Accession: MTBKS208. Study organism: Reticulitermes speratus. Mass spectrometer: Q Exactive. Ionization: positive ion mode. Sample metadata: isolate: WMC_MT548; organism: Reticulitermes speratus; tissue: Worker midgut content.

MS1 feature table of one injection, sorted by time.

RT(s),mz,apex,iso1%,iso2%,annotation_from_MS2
2352,808.6669,2.7e5,52,-,
2354,647.5015,4.3e5,40,10,
2356,626.5724,5.7e5,40,11,DG 35:1; C38H72O5 [M+NH4]+
2356,631.5277,1.7e5,43,-,
2371,419.3157,5.5e5,34,-,
2377,626.5722,2.3e5,42,10,DG 35:1; C38H72O5 [M+NH4]+
2377,652.5880,1.8e5,45,-,
2379,593.5984,5.9e5,39,9,
2381,898.7274,4.0e5,61,20,
2383,896.7140,5.7e5,68,-,
2389,772.2747,1.9e5,-,-,
2392,798.6824,4.0e5,55,20,
2392,740.6407,3.6e5,45,15,
2394,819.6121,2.1e5,61,29,
2396,588.5026,1.1e7,39,7,
2396,609.4316,3.3e6,35,12,
2396,593.4576,1.6e6,39,7,
2396,571.4752,1.5e6,37,7,
2396,845.6273,3.1e5,59,-,
2396,616.5334,2.4e5,48,-,
2396,591.5014,1.9e5,-,-,
2398,246.1013,1.8e5,-,-,
2400,787.5856,1.6e6,55,19,
2400,771.6114,7.0e5,43,12,
2402,766.6564,4.3e6,51,16,
2402,654.5673,8.9e5,45,9,C39H72O6 [M+NH4]+
2402,824.6981,6.4e5,55,-,
2402,826.7122,3.8e5,50,15,
2402,847.6419,2.5e5,49,24,
2402,675.4965,2.5e5,41,15,
2404,620.5769,4.2e5,43,13,
2404,666.5673,1.8e5,42,-,
2408,792.6721,7.2e6,55,15,C48H90NO7+
2408,813.6012,2.9e6,55,19,
2408,797.6270,1.0e6,56,14,
2408,852.7296,6.0e5,57,19,
2408,873.6588,3.8e5,64,25,
2410,906.2606,2.1e5,-,-,
2410,907.2612,1.9e5,75,56,
2410,857.6848,1.8e5,57,19,
2412,680.5829,2.3e6,49,12,
2412,701.5122,8.3e5,41,14,
2412,685.5381,2.4e5,45,-,
2417,614.5720,1.8e5,43,-,DG 34:0; C37H72O5 [M+NH4]+
2427,640.5881,3.7e6,43,11,DG 36:1; C39H74O5 [M+NH4]+
2427,661.5173,2.8e6,41,14,
2427,645.5432,1.1e6,42,9,
2427,780.6719,2.2e5,50,18,
2427,605.5497,1.8e5,48,12,C39H73O4+
2445,624.5927,1.8e5,42,-,
2453,666.6040,2.7e5,44,13,DG 38:2; C41H76O5 [M+NH4]+
2453,687.5330,2.2e5,43,-,
2455,810.6380,2.9e5,57,17,
2457,620.5769,2.3e5,44,9,
2467,896.7138,8.0e5,67,23,
2478,768.6718,1.9e5,52,13,
2489,794.6877,1.1e6,54,16,
2489,815.6170,4.4e5,59,21,
2499,607.5090,2.0e5,46,10,
2538,688.6396,2.1e5,49,17,
2572,890.7818,1.9e5,58,22,
2589,633.5246,2.9e5,45,10,
2589,671.4806,1.8e5,48,12,
2594,609.5245,2.5e5,47,13,
2598,647.4805,1.8e5,39,15,
2623,882.7345,3.0e5,60,30,
2623,808.7033,2.2e5,60,16,
2630,834.7192,3.2e5,61,17,
2640,802.6927,2.3e5,42,-,
2640,860.7346,1.9e5,62,-,
2645,764.6769,2.5e5,51,-,
2668,790.6928,2.1e5,60,-,C49H92NO6+
2677,816.7086,2.4e5,58,-,
2689,836.7346,2.1e5,59,18,
2691,778.6927,4.0e5,44,-,
2693,766.6926,6.3e5,56,14,TG 44:1; C47H88O6 [M+NH4]+
2693,787.6222,2.6e5,48,18,
2695,804.7085,6.4e5,46,17,C50H94NO6+
2695,862.7501,4.5e5,56,18,
2695,825.6378,2.5e5,64,20,
2695,886.7506,2.1e5,72,30,
2704,880.7189,1.9e6,62,23,
2704,901.6480,3.9e5,70,24,
2710,818.7241,1.1e6,56,17,
2710,839.6533,4.0e5,55,21,
2712,792.7084,7.5e5,52,-,C49H94NO6+
2712,780.7084,4.5e5,55,13,TG 45:1; C48H90O6 [M+NH4]+
2712,813.6386,3.0e5,55,-,
2714,948.7877,2.3e5,71,23,
2730,844.7397,6.6e5,62,-,TG 50:4; C53H94O6 [M+NH4]+
2730,832.7397,3.4e5,59,-,TG 49:3; C52H94O6 [M+NH4]+
2732,806.7240,2.8e5,65,-,C50H96NO6+
2734,865.6688,2.5e5,54,27,
2740,896.7714,1.8e5,75,-,
2742,924.7875,3.3e5,52,23,
2745,950.8033,4.9e5,67,22,
2745,971.7327,2.2e5,61,31,
2757,794.7243,2.8e6,56,16,
2757,815.6536,1.0e6,55,21,
2757,924.7876,4.5e5,63,14,
2757,799.6797,3.1e5,64,18,
2757,945.7169,2.0e5,45,24,
2759,971.7323,2.1e5,56,26,
2761,820.7399,5.0e6,54,17,TG 48:2; C51H94O6 [M+NH4]+
2761,841.6689,1.6e6,58,20,
2761,950.8032,6.3e5,60,21,
2761,825.6947,5.0e5,52,17,C51H94NaO6+
2772,869.6894,2.3e5,-,-,
2774,808.7399,1.1e6,50,14,
2774,829.6690,3.3e5,53,22,
2778,846.7554,2.9e6,56,17,TG 50:3; C53H96O6 [M+NH4]+
2780,872.7711,1.6e6,69,19,
2780,834.7556,1.3e6,60,18,TG 49:2; C52H96O6 [M+NH4]+
2780,867.6847,9.5e5,59,-,
2780,893.7005,5.8e5,57,21,
2780,855.6847,4.6e5,52,20,
2780,851.7106,3.1e5,58,19,
2785,898.7870,1.8e6,66,23,
2785,919.7164,5.7e5,65,31,
2785,903.7420,1.8e5,59,19,
2789,860.7710,5.1e5,61,16,TG 51:3; C54H98O6 [M+NH4]+
2789,881.7009,1.7e5,53,25,
2799,874.7860,2.0e5,55,-,
2803,900.8011,2.3e5,54,18,
2815,822.7556,3.3e6,56,17,TG 48:1; C51H96O6 [M+NH4]+
2815,843.6847,7.8e5,56,19,
2815,827.7111,3.0e5,54,22,
2817,848.7713,1.4e7,59,19,TG 50:2; C53H98O6 [M+NH4]+
2817,869.7003,3.5e6,61,21,
2817,853.7260,1.2e6,59,19,
2819,924.8026,3.8e5,61,-,
2827,874.7870,9.5e6,60,20,
2827,895.7162,2.3e6,57,23,
2827,879.7419,7.1e5,65,23,
2830,900.8028,1.7e7,63,21,
2830,921.7317,3.8e6,65,23,
2830,905.7575,1.2e6,63,21,
2832,836.7711,8.4e5,57,20,TG 49:1; C52H98O6 [M+NH4]+
2832,857.7003,2.0e5,54,27,
2834,862.7870,2.3e6,56,18,
2834,883.7164,6.5e5,60,19,
2834,867.7421,2.1e5,49,26,
2843,888.8024,5.7e5,65,18,
2867,871.7171,8.5e5,55,20,
2867,855.7418,3.4e5,62,17,
2867,824.7712,2.3e5,43,-,
2870,876.8031,3.8e7,62,19,TG 52:2; C55H102O6 [M+NH4]+
2870,850.7871,5.0e6,57,19,
2870,897.7322,4.6e6,61,23,
2870,881.7577,1.9e6,59,18,
2870,577.5193,2.0e5,-,-,
2871,902.8183,4.6e7,62,21,
2871,923.7472,5.7e6,60,27,
2871,907.7729,2.1e6,69,23,C57H104NaO6+
2871,603.5353,3.7e5,42,-,
2871,259.1903,2.5e5,-,-,C14H27O4+
2873,327.0081,2.6e5,-,-,
2873,329.0050,2.6e5,17,-,
2883,864.8026,5.3e5,66,17,C54H106NO6+
2885,890.8184,1.1e6,64,20,TG 53:2; C56H104O6 [M+NH4]+
2885,911.7476,2.9e5,68,29,
2918,904.8341,6.2e6,60,20,TG 54:2; C57H106O6 [M+NH4]+
2918,878.8184,2.3e6,58,17,TG 52:1; C55H104O6 [M+NH4]+
2918,925.7631,1.2e6,67,26,
2918,909.7889,5.1e5,58,19,C57H106NaO6+
2918,899.7476,5.0e5,65,24,
2927,930.8497,3.2e5,61,19,
2962,906.8497,3.9e5,62,20,
3325,420.3190,1.9e5,-,-,
3373,360.9903,2.6e5,-,-,
3400,530.8697,2.5e5,-,-,
3402,571.9052,4.9e5,-,-,
3404,220.0393,2.1e5,-,-,
3419,379.0137,8.9e5,-,-,
3419,513.8430,5.2e5,-,-,
3424,419.3156,6.8e5,-,-,
3486,275.1178,4.1e5,-,-,
3490,393.0656,3.8e5,-,-,
3505,573.9005,2.5e6,-,-,
3507,633.9581,3.0e5,-,-,
3525,362.9909,2.5e5,-,-,
3527,294.1487,4.5e5,-,-,
3531,262.0502,2.8e5,7,-,
3544,574.9029,4.7e5,-,-,
3557,280.0967,5.1e5,-,-,
3559,261.0658,3.3e5,-,-,
3565,414.1731,7.7e5,-,-,
3565,354.1153,2.4e5,-,-,
